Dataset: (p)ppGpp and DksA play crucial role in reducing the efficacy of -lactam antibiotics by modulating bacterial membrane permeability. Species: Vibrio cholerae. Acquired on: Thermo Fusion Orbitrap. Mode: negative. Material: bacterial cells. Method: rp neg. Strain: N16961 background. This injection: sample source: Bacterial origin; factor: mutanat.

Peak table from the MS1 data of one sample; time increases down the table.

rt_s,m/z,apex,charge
407,416.847,4.0e3,-
407,112.004,3.5e3,-
407,617.224,3.5e3,-
407,198.932,3.4e3,-
407,172.098,3.1e3,-
407,222.950,3.0e3,-
409,390.204,1.5e4,-
409,92.008,1.1e4,-
409,544.862,4.0e3,-
409,299.931,3.5e3,-
409,398.887,3.4e3,-
410,91.011,1.1e4,-
410,438.874,4.9e3,-
410,339.878,4.8e3,-
410,90.774,4.1e3,-
410,292.987,3.9e3,-
410,385.874,3.7e3,-
410,402.870,3.1e3,-
412,121.944,2.8e4,-
412,91.014,1.6e4,-
412,90.995,1.0e4,-
412,343.894,7.9e3,-
412,213.077,5.5e3,-
412,131.980,4.2e3,-
412,217.952,3.3e3,-
412,169.834,3.2e3,-
414,154.974,2.1e4,-
414,157.051,1.1e4,-
414,400.910,6.9e3,-
414,598.855,5.2e3,-
414,475.838,4.2e3,-
416,667.859,5.6e3,-
416,142.996,4.8e3,-
416,94.995,4.4e3,-
416,167.837,4.1e3,-
416,248.887,3.7e3,-
416,155.035,3.3e3,-
416,73.029,3.2e3,-
419,90.993,1.4e4,-
419,201.113,3.6e3,-
